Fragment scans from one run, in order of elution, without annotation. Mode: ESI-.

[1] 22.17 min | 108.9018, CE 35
54.236: 0.74
60.100: 0.80
60.742: 0.82
97.698: 0.86
108.901: 1.00

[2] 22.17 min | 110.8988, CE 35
50.030: 0.85
64.649: 0.89
65.732: 0.88
75.339: 0.84
86.184: 1.00
90.789: 0.86

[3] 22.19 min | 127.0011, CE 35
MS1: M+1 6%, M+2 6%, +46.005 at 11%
59.013: 1.00
93.360: 0.09
106.077: 0.09

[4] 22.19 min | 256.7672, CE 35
59.013: 0.68
108.902: 1.00
122.987: 0.11
148.161: 0.12
152.055: 0.11

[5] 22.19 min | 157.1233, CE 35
59.014: 1.00

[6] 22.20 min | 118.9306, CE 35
59.014: 1.00

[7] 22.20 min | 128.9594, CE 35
58.952: 0.61
77.020: 1.00
84.070: 0.64
93.971: 0.73
94.914: 0.66
110.151: 0.56
116.882: 0.58

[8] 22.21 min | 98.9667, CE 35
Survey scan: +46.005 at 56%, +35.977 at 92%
56.072: 0.37
56.073: 0.38
60.993: 1.00
82.963: 0.41
97.131: 0.39

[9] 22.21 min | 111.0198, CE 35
52.093: 0.86
58.144: 0.82
64.049: 1.00
71.948: 0.84
90.590: 0.95
111.020: 0.92

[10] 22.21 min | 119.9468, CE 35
59.014: 1.00
60.017: 0.07

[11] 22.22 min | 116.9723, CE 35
59.013: 1.00
75.008: 0.39
99.925: 0.95
112.010: 0.34

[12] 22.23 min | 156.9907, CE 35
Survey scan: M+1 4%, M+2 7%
59.014: 1.00

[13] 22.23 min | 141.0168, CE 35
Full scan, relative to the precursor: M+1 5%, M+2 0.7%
59.014: 1.00

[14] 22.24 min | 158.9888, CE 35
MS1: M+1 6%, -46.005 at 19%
59.014: 1.00
60.017: 0.04
61.018: 0.06

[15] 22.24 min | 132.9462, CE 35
51.317: 0.22
59.013: 1.00
60.655: 0.25
71.488: 0.24
89.771: 0.25
113.117: 0.25
119.491: 0.24

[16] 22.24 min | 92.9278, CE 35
52.580: 0.48
55.512: 0.53
56.103: 0.49
59.014: 0.61
62.268: 0.49
62.628: 0.50
65.014: 1.00
66.144: 0.52
74.232: 0.53
79.011: 0.55

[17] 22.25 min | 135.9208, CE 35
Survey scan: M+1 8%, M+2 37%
50.217: 0.20
51.917: 0.20
55.699: 0.22
61.988: 1.00
82.457: 0.23
86.451: 0.21
93.733: 0.19
98.964: 0.20
110.792: 0.24
114.528: 0.20

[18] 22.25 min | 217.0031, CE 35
57.945: 0.20
59.013: 1.00
81.966: 0.21
157.056: 0.21

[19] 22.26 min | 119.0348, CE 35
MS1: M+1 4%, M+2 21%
59.014: 1.00

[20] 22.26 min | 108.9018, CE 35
60.072: 0.96
61.087: 1.00
72.031: 0.93
78.940: 0.98
87.982: 0.91

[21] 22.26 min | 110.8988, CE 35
63.188: 0.99
64.743: 1.00
71.846: 0.74
71.924: 0.81
80.781: 0.81
85.422: 0.84
86.571: 0.97
88.683: 0.92
99.019: 0.87
104.544: 0.83

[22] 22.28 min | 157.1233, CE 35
59.014: 1.00

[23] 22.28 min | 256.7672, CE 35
52.996: 0.14
59.014: 0.62
90.005: 0.13
108.902: 1.00
121.108: 0.13
251.137: 0.14

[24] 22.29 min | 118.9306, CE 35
59.014: 1.00

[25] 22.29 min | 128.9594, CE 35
50.746: 0.91
53.324: 0.94
53.358: 0.92
67.184: 0.97
69.891: 1.00
89.084: 0.86
92.792: 0.93
108.989: 0.89
127.210: 0.92

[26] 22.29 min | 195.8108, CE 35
59.450: 0.11
65.112: 0.09
67.010: 0.10
160.842: 1.00
195.810: 0.27

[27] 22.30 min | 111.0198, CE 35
57.483: 1.00
66.506: 0.99
69.502: 0.98

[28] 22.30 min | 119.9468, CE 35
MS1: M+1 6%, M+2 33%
59.014: 1.00
60.017: 0.07

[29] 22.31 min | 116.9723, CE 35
59.013: 1.00
73.029: 0.42
82.012: 0.32
83.971: 0.36
99.925: 0.64

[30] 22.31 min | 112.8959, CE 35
57.009: 0.63
60.051: 0.52
68.995: 1.00
85.069: 0.66

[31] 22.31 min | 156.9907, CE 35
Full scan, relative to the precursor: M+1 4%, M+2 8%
59.014: 1.00

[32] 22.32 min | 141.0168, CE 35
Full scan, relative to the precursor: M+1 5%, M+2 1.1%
59.014: 1.00

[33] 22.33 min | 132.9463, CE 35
57.942: 0.23
59.013: 1.00
65.066: 0.24
84.100: 0.25
120.965: 0.29

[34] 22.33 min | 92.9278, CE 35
57.350: 1.00
58.534: 0.75
59.013: 0.85
59.569: 0.74
62.843: 0.77
65.014: 0.81
66.352: 0.74
66.415: 0.75
70.223: 0.74
77.240: 0.77

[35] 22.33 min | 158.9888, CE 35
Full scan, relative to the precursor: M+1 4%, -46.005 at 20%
59.014: 1.00
60.017: 0.03
61.018: 0.05

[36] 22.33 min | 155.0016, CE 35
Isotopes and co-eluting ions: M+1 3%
59.014: 1.00
76.970: 0.03

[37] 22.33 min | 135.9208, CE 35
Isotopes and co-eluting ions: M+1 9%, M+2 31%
51.445: 0.19
61.606: 0.20
61.988: 1.00
79.498: 0.20
80.254: 0.19
90.248: 0.19
113.173: 0.19
114.624: 0.20
119.023: 0.19

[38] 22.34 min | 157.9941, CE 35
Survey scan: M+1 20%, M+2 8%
59.014: 1.00
60.017: 0.26

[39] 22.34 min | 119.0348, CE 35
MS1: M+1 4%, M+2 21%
59.014: 1.00

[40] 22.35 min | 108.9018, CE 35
54.527: 0.81
55.197: 1.00
62.344: 0.71
67.379: 0.86
70.594: 0.80
75.655: 0.92
106.875: 0.81

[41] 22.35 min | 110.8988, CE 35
53.245: 0.80
70.902: 0.77
72.269: 1.00
79.532: 0.82
83.626: 0.73
104.080: 0.82
104.274: 0.83

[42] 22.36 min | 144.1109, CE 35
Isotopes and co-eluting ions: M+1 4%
59.013: 0.51
61.988: 0.64
67.891: 0.44
95.095: 0.47
144.111: 1.00

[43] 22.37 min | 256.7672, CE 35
59.013: 0.61
62.965: 0.13
81.921: 0.13
83.961: 0.11
108.902: 1.00
115.132: 0.11
171.170: 0.11
207.190: 0.13
225.868: 0.11
229.176: 0.11

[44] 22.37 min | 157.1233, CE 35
59.014: 1.00

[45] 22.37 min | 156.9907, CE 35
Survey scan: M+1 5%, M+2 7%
59.014: 1.00

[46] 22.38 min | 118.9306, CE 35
59.014: 1.00

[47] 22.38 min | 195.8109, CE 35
86.088: 0.09
160.842: 1.00
163.045: 0.09
195.810: 0.23

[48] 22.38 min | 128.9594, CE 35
51.212: 0.93
52.444: 0.98
53.402: 0.87
53.930: 0.88
56.857: 0.91
60.056: 0.83
81.769: 0.91
82.126: 0.93
97.386: 1.00
100.291: 1.00

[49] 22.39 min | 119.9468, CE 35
59.014: 1.00
60.017: 0.07

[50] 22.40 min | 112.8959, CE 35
60.453: 0.90
86.766: 1.00
106.059: 0.92

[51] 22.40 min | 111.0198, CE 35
59.632: 0.51
60.885: 0.57
62.862: 0.58
93.540: 0.52
111.020: 1.00

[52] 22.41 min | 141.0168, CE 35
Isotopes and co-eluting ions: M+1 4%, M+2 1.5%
59.014: 1.00

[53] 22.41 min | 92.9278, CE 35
50.235: 0.54
50.386: 0.47
55.772: 0.46
57.102: 0.52
59.013: 1.00
62.702: 0.45
65.014: 0.95
92.927: 0.52

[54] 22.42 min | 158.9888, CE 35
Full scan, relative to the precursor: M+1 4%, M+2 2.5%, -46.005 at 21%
59.014: 1.00
60.017: 0.03
60.993: 0.02
61.018: 0.04

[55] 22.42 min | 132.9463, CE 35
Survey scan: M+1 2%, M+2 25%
55.710: 0.29
56.588: 0.24
58.719: 0.27
58.948: 0.28
59.013: 1.00
62.450: 0.26
63.444: 0.25
63.648: 0.29
81.419: 0.26
106.270: 0.29

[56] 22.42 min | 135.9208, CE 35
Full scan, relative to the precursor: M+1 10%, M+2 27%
53.894: 0.15
61.988: 1.00
106.071: 0.15
110.989: 0.18

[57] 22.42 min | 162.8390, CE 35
57.943: 0.13
61.988: 1.00
160.936: 0.15
162.839: 0.16

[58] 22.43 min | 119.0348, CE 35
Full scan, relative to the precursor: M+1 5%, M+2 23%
59.014: 1.00

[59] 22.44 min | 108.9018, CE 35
54.894: 1.00
61.046: 0.97

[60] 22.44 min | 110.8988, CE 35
60.456: 0.98
71.489: 0.86
84.413: 0.93
92.735: 1.00

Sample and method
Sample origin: Vibrio cholerae
Instrument: Thermo Fusion Orbitrap
Method: hilic neg
Material: bacterial cells
Strain: N16961 background
Run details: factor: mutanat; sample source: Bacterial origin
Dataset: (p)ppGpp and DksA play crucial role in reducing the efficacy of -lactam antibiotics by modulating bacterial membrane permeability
